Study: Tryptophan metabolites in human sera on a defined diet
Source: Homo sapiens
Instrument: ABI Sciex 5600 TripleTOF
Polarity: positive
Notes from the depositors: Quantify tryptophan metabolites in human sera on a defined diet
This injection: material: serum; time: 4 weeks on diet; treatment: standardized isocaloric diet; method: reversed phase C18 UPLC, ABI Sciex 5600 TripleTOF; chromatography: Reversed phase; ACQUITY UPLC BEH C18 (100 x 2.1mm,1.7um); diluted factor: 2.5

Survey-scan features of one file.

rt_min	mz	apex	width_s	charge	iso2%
14.30	169.139	9.8e1	14	-	-
14.34	91.062	9.9e2	16	-	-
14.34	293.280	5.5e2	16	-	-
14.34	380.295	4.3e2	23	2	-
14.34	285.250	3.7e2	7	-	-
14.34	451.437	2.5e2	21	-	-
14.34	347.339	2.1e2	25	-	-
14.34	227.225	1.9e2	28	-	-
14.34	220.138	1.5e2	9	-	-
14.38	494.907	9.9e2	18	2	-
14.38	273.200	2.1e2	41	-	-
14.41	289.677	8.7e2	11	2	-
14.41	283.434	6.9e2	14	-	-
14.41	417.389	5.3e2	11	-	-
14.41	483.914	3.7e2	14	-	-
14.41	488.395	2.9e2	16	-	-
14.41	443.393	1.5e2	21	-	-
14.45	255.239	8.8e2	11	-	-
14.45	273.254	8.4e2	9	-	-
14.45	472.889	6.5e2	16	2	-
14.45	486.895	5.0e2	16	-	-
14.45	477.307	3.9e2	18	-	-
14.45	460.304	3.8e2	7	-	-
14.45	291.265	3.3e2	21	-	-
14.45	461.897	2.6e2	14	-	-
14.45	383.414	2.3e2	21	-	-
14.45	423.362	2.1e2	9	-	-
14.45	462.353	2.0e2	14	-	-
14.49	223.194	8.5e2	12	-	-
14.49	306.314	7.4e2	9	-	-
14.49	469.388	6.2e2	34	-	-
14.49	464.878	3.9e2	16	2	-
14.49	383.364	3.4e2	14	-	-
14.49	205.180	3.3e2	12	-	-
14.49	235.232	3.3e2	14	-	-
14.49	309.242	3.1e2	16	-	-
14.49	470.400	2.6e2	9	-	-
14.49	370.305	2.2e2	39	-	-
14.49	480.695	1.9e2	23	-	-
14.49	335.814	1.9e2	21	-	-
14.49	394.350	1.7e2	16	-	-
14.49	269.279	1.4e2	14	-	-
14.49	263.221	1.1e2	14	-	-
14.53	287.234	1.0e3	9	-	-
14.53	322.302	8.2e2	14	-	-
14.53	245.254	7.4e2	12	-	-
14.53	291.303	7.4e2	12	-	-
14.53	371.307	6.2e2	37	-	-
14.53	338.274	5.2e2	14	-	-
14.53	194.136	4.4e2	9	-	-
14.53	453.852	4.1e2	21	-	-
14.53	172.151	3.9e2	14	-	-
14.53	431.367	3.7e2	18	-	-
14.53	450.874	3.7e2	16	-	-
14.53	156.154	3.5e2	16	-	-
14.53	333.282	1.7e2	23	-	-
14.57	495.357	7.8e2	7	-	-
14.57	449.419	5.9e2	30	1	-
14.57	367.292	5.1e2	23	-	-
14.57	407.293	4.4e2	14	-	-
14.57	467.433	4.0e2	16	-	-
14.57	317.287	3.5e2	14	-	-
14.57	351.290	3.3e2	28	-	-
14.57	207.197	3.2e2	14	-	-
14.57	484.385	2.9e2	16	-	-
14.57	462.391	2.4e2	16	-	-
14.57	384.373	2.2e2	32	-	-
14.57	475.437	2.1e2	21	-	-
14.57	341.136	2.1e2	48	-	-
14.57	361.282	1.7e2	32	-	-
14.57	435.403	1.6e2	28	-	-
14.57	403.408	1.4e2	16	-	-
14.57	345.280	1.4e2	16	-	-
14.61	441.353	1.1e3	28	-	-
14.61	319.263	9.1e2	18	-	-
14.61	442.358	8.1e2	21	2	-
14.61	249.214	5.4e2	23	-	-
14.61	261.179	5.1e2	30	-	-
14.61	371.148	4.0e2	21	-	-
14.61	451.365	4.0e2	18	-	-
14.61	461.385	3.8e2	28	-	-
14.61	371.209	3.6e2	25	-	-
14.61	437.412	3.3e2	16	-	-
14.61	477.453	3.2e2	23	-	-
14.61	435.365	3.1e2	23	-	-
14.61	301.249	2.9e2	18	-	-
14.61	371.361	2.9e2	57	-	-
14.61	287.273	2.9e2	11	-	-
14.61	399.354	2.6e2	23	-	-
14.61	385.282	2.5e2	16	-	-
14.61	385.230	2.4e2	14	-	-
14.61	428.338	2.3e2	18	-	-
14.61	490.419	2.3e2	18	-	-
14.61	267.263	2.3e2	16	-	-
14.61	353.340	2.2e2	37	-	-
14.61	419.403	2.0e2	16	-	-
14.61	379.328	1.9e2	16	-	-
14.61	482.385	1.8e2	14	-	-
14.64	389.317	8.8e2	18	1	-
14.64	489.422	6.6e2	21	-	-
14.64	471.439	6.5e2	14	-	-
14.64	460.385	5.3e2	11	-	-
14.64	487.396	5.2e2	28	-	-
14.64	236.192	5.0e2	14	-	-
14.64	497.408	4.5e2	21	-	-
14.64	473.413	4.1e2	14	-	-
14.64	409.348	3.8e2	23	-	-
14.64	377.315	2.8e2	11	-	-
14.64	433.384	2.5e2	21	-	-
14.64	363.299	2.4e2	25	-	-
14.64	395.378	2.2e2	57	-	-
14.64	363.228	1.9e2	16	-	-
14.64	349.282	1.9e2	14	-	-
14.64	418.354	1.8e2	16	-	-
14.64	491.437	1.6e2	18	-	-
14.64	449.382	1.2e2	21	-	-
14.68	240.223	8.6e2	16	-	-
14.68	389.314	5.6e2	16	-	-
14.68	429.312	5.1e2	21	-	-
14.68	367.343	3.4e2	51	-	-
14.68	421.381	3.1e2	21	-	-
14.68	405.384	1.7e2	25	-	-
14.68	432.407	1.5e2	23	-	-
14.68	295.187	1.1e2	60	-	-
14.72	420.343	3.1e2	18	-	-
14.72	379.292	2.4e2	28	-	-
14.72	439.282	1.9e2	21	-	-
14.72	433.348	1.9e2	28	-	-
14.72	262.180	1.5e2	28	-	-
14.72	397.389	1.1e2	9	-	-
14.76	135.130	8.6e2	9	-	-
14.76	278.243	5.9e2	18	-	-
14.76	192.157	5.8e2	21	-	-
14.76	165.145	5.6e2	9	-	-
14.76	170.171	4.6e2	18	-	-
14.76	343.174	3.0e2	21	-	-
14.76	311.219	3.0e2	18	-	-
14.76	431.837	2.9e2	11	2	-
14.76	428.858	2.6e2	18	-	-
14.76	221.213	2.4e2	18	-	-
14.76	466.018	1.8e2	21	-	-
14.76	373.285	1.7e2	30	-	-
14.76	84.003	1.5e2	57	-	-
14.76	224.196	1.2e2	12	-	-
14.80	459.310	9.7e2	41	1	-
14.80	441.295	4.9e2	32	-	-
14.80	481.295	4.5e2	39	-	-
14.80	321.279	2.7e2	9	-	-
14.80	451.342	2.6e2	14	3	-
14.80	388.301	2.4e2	28	-	-
14.80	436.664	2.1e2	12	-	-
14.80	437.262	2.1e2	21	-	-
14.80	335.261	2.0e2	16	-	-
14.84	385.358	7.7e2	23	-	-
14.84	493.401	6.7e2	18	2	-
14.84	211.192	5.4e2	9	-	-
14.84	55.044	4.4e2	16	-	-
14.84	387.299	3.8e2	14	-	-
14.84	494.413	3.7e2	21	-	-
14.84	225.211	3.1e2	16	-	-
14.84	398.815	2.8e2	28	-	-
14.84	409.818	2.4e2	16	-	-
14.84	130.061	1.7e2	60	-	-
14.84	337.320	1.6e2	44	-	-
14.87	181.177	4.2e2	25	-	-
14.87	283.298	3.8e2	12	-	-
14.87	498.389	2.2e2	16	-	-
14.87	239.117	1.7e2	23	-	-
14.91	284.294	7.6e2	11	-	-
14.91	135.129	7.4e2	11	-	-
14.91	133.114	6.1e2	14	-	-
14.91	395.290	5.7e2	9	-	-
14.91	137.146	4.5e2	14	-	-
14.91	121.112	4.3e2	28	-	-
14.91	220.138	1.4e2	25	-	-
14.95	283.259	1.1e3	9	-	-
14.95	240.260	9.5e2	9	-	-
14.95	251.229	6.2e2	23	-	-
14.95	337.207	2.1e2	16	-	-
14.95	270.311	2.0e2	53	-	-
14.95	389.354	1.9e2	25	-	-
14.95	442.301	1.8e2	21	-	-
14.99	163.128	1.1e3	11	-	-
14.99	93.077	1.0e3	11	-	-
14.99	330.304	1.0e3	16	-	-
14.99	296.293	8.1e2	9	-	-
14.99	81.076	7.8e2	14	-	-
14.99	91.061	7.5e2	18	-	-
14.99	111.090	7.1e2	11	-	-
14.99	351.178	5.9e2	14	-	-
14.99	147.131	5.6e2	7	-	-
14.99	123.128	5.4e2	14	-	-
14.99	482.879	4.3e2	18	-	-
14.99	359.338	3.3e2	39	-	-
14.99	85.071	3.1e2	18	-	-
14.99	460.391	1.6e2	21	-	-
15.03	385.353	3.9e2	37	-	-
15.03	323.296	3.3e2	25	-	-
15.03	341.312	2.5e2	14	-	-
15.03	457.394	2.3e2	30	-	-
15.03	371.315	2.0e2	23	-	-
15.03	496.399	1.7e2	14	-	-
15.03	439.333	1.3e2	23	-	-
15.03	491.398	1.3e2	30	-	-
15.03	354.345	1.2e2	12	-	-
15.07	463.399	7.8e2	18	1	-
15.07	479.324	6.3e2	12	-	-
15.07	452.367	4.8e2	9	-	-
15.07	423.400	4.8e2	9	-	-
15.07	419.308	3.8e2	14	-	-
15.07	362.314	3.3e2	21	-	-
15.07	387.304	3.0e2	18	-	-
15.07	280.268	2.9e2	18	-	-
15.07	393.260	2.7e2	62	-	-
15.07	405.387	2.6e2	16	-	-
15.07	431.406	2.5e2	18	-	-
15.07	427.303	2.5e2	18	-	-
15.07	455.392	1.6e2	16	-	-
15.10	178.139	8.8e2	7	-	-
15.10	341.346	6.7e2	12	-	-
15.10	487.405	4.9e2	18	-	-
15.10	139.125	4.2e2	7	-	-
15.10	479.899	4.2e2	18	2	-
15.10	491.360	4.0e2	7	-	-
15.10	300.265	4.0e2	16	-	-
15.10	436.399	3.7e2	30	-	-
15.10	387.411	3.2e2	16	1	-
15.10	243.238	3.1e2	18	-	-
15.10	479.391	2.3e2	16	-	-
15.10	444.389	2.2e2	25	-	-
15.10	285.312	2.1e2	44	-	-
15.10	275.195	1.6e2	25	-	-
15.10	355.153	1.4e2	25	-	-
15.10	435.435	1.3e2	16	-	-
15.10	419.405	1.0e2	21	-	-
15.10	369.237	9.7e1	18	-	-
15.14	385.307	4.6e2	16	-	-
15.14	429.378	3.0e2	18	-	-
15.14	451.364	2.8e2	9	-	-
15.14	417.386	2.5e2	11	-	-
15.14	331.262	2.5e2	14	-	-
15.14	359.361	2.4e2	11	-	-
15.14	463.434	2.2e2	21	-	-
15.14	411.377	2.2e2	12	-	-
15.14	486.390	1.6e2	9	-	-
15.14	386.360	1.5e2	23	-	-
15.14	351.221	1.2e2	18	-	-
15.18	323.259	8.5e2	7	-	-
15.18	261.251	6.4e2	16	1	-
15.18	460.361	5.8e2	16	2	-
15.18	317.248	4.9e2	7	-	-
15.18	361.319	3.6e2	11	-	-
15.18	457.882	2.2e2	21	-	-
15.18	490.422	1.8e2	14	-	-
15.18	431.328	1.7e2	16	-	-
15.18	341.199	1.5e2	21	-	-
15.18	368.349	1.5e2	23	-	-
15.18	310.275	1.4e2	32	-	-
15.18	401.391	1.3e2	57	-	-
15.22	338.218	4.2e2	11	-	-
15.22	449.370	2.8e2	28	2	-
15.22	339.335	2.6e2	16	-	-
15.22	295.264	1.9e2	25	-	-
15.22	399.368	1.8e2	21	-	-
15.22	381.313	1.4e2	16	-	-
15.22	429.426	1.4e2	16	-	-
15.26	150.104	7.1e2	7	-	-
15.26	219.235	5.3e2	14	-	-
15.26	420.288	4.9e2	9	-	-
15.26	439.397	2.1e2	51	-	-
15.26	405.353	1.8e2	14	-	-
15.26	433.349	1.6e2	14	-	-
15.26	394.347	1.1e2	18	-	-
15.30	321.280	9.6e2	11	1	-
15.30	403.407	9.3e2	18	1	-
15.30	384.374	3.0e2	101	-	-
15.30	423.393	1.8e2	9	-	-
15.30	327.117	1.5e2	25	-	-
15.30	437.381	1.5e2	21	-	-
15.33	227.226	1.1e3	9	-	-
15.33	209.212	1.0e3	7	-	-
15.33	229.169	7.2e2	9	-	-
15.33	438.344	7.1e2	16	-	-
15.33	293.318	6.5e2	14	-	-
15.33	332.333	5.3e2	9	-	-
15.33	365.314	5.2e2	11	-	-
15.33	387.299	4.6e2	9	-	-
15.33	191.200	4.1e2	9	-	-
15.33	309.368	2.7e2	16	-	-
15.33	478.388	2.5e2	51	-	-
15.33	352.334	2.4e2	18	-	-
15.33	100.965	1.7e2	25	-	-
15.33	275.303	1.6e2	11	-	-
15.33	213.136	1.5e2	28	-	-
15.33	165.107	1.4e2	16	-	-
15.33	273.198	1.2e2	39	-	-
15.33	355.832	1.2e2	25	-	-
15.33	374.321	1.1e2	18	-	-
15.37	331.302	1.1e3	11	-	-
15.37	184.093	6.5e2	25	-	-
15.37	117.080	5.6e2	11	-	-
15.37	249.212	5.5e2	16	-	-
15.37	219.198	5.4e2	14	-	-
15.37	104.115	4.4e2	14	-	-
15.37	205.180	3.3e2	14	-	-
15.37	457.408	2.4e2	28	-	-
15.37	389.390	2.3e2	23	-	-
15.37	211.192	2.3e2	25	-	-
15.37	224.198	2.0e2	18	-	-
15.37	143.972	1.9e2	14	-	-
15.37	185.135	1.4e2	23	-	-
15.37	252.231	9.7e1	16	-	-
15.41	158.133	8.0e2	11	-	-
15.41	95.093	7.6e2	9	-	-
15.41	425.269	3.4e2	7	-	-
15.41	69.049	2.6e2	32	-	-
15.41	249.215	1.7e2	18	-	-
15.45	401.341	1.0e3	9	-	-
15.45	427.359	8.5e2	25	-	-
15.45	391.406	4.3e2	18	-	-
15.45	323.187	2.9e2	21	-	-
15.45	427.409	1.7e2	21	-	-
15.45	354.347	1.4e2	14	-	-
15.49	223.194	7.8e2	18	-	-
15.49	53.016	4.6e2	64	-	-
15.49	380.298	2.5e2	14	-	-
15.49	392.265	1.5e2	18	-	-
15.49	199.116	1.3e2	18	-	-
15.53	277.248	9.4e2	12	-	-
15.53	299.294	3.3e2	18	-	-
15.56	341.308	7.3e2	9	-	-
15.56	435.327	6.1e2	9	1	-
15.56	361.320	3.8e2	14	-	-
15.56	283.207	2.7e2	9	-	-
15.56	221.177	2.4e2	57	-	-
15.56	336.215	2.2e2	21	-	-
15.56	306.284	2.0e2	21	-	-
15.56	69.998	1.7e2	67	-	-
15.60	475.435	2.8e2	14	-	-
15.60	300.180	2.5e2	25	-	-
15.60	301.177	2.3e2	25	-	-
15.60	337.207	2.2e2	48	-	-
15.60	327.240	2.1e2	16	-	-
15.60	462.386	2.1e2	16	-	-
15.60	474.524	2.1e2	11	-	-
15.60	353.844	2.0e2	14	-	-
15.60	279.125	1.7e2	67	-	-
15.60	363.296	1.6e2	46	-	-
15.60	239.116	1.5e2	23	-	-
15.60	225.209	1.4e2	23	-	-
15.60	357.191	1.3e2	39	-	-
15.60	220.136	1.3e2	34	-	-
15.60	344.833	1.3e2	21	-	-
15.64	195.195	9.5e2	16	-	-
15.64	163.165	8.9e2	18	1	-
15.64	366.307	8.3e2	9	-	-
15.64	209.212	8.3e2	18	-	-
15.64	153.142	8.0e2	16	-	-
15.64	167.160	7.3e2	14	-	-
15.64	177.182	7.3e2	14	1	-
15.64	321.249	6.3e2	16	-	-
15.64	149.147	6.0e2	18	-	-
15.64	139.125	5.8e2	16	-	-
15.64	135.129	4.7e2	18	-	-
15.64	357.339	4.5e2	18	-	-
15.64	125.107	4.2e2	16	-	-
15.64	151.163	3.6e2	21	-	-
15.64	255.227	2.9e2	34	-	-
15.64	123.128	2.9e2	18	-	-
15.64	121.112	2.9e2	18	-	-
15.64	137.145	2.7e2	21	-	-
15.64	363.354	2.6e2	11	-	-
15.64	205.217	2.4e2	16	-	-
15.64	496.403	2.1e2	30	-	-
15.64	97.072	2.1e2	11	-	-
15.64	395.379	1.9e2	16	-	-
15.64	97.109	1.7e2	32	-	-
15.64	371.273	1.4e2	28	-	-
15.68	279.264	1.1e3	18	-	-
15.68	305.280	9.3e2	21	-	-
15.68	389.314	9.1e2	11	1	-
15.68	241.244	8.9e2	14	-	-
15.68	143.120	8.7e2	14	-	-
15.68	297.314	8.3e2	32	1	-
15.68	129.103	6.4e2	14	-	-
15.68	191.200	6.3e2	16	-	-
15.68	113.142	6.2e2	16	-	-
15.68	327.266	6.2e2	18	1	-
15.68	199.226	5.8e2	14	1	-
15.68	282.403	5.3e2	11	-	-
15.68	127.160	5.0e2	14	-	-
15.68	395.262	4.3e2	18	-	-
15.68	141.177	4.2e2	14	-	-
15.68	424.415	3.9e2	25	-	-
15.68	223.230	3.7e2	14	-	-
15.68	99.125	3.6e2	14	-	-
15.68	155.194	3.4e2	14	-	-
15.68	417.293	3.3e2	21	-	-
15.68	169.212	3.2e2	14	-	-
15.68	457.350	3.2e2	9	-	-
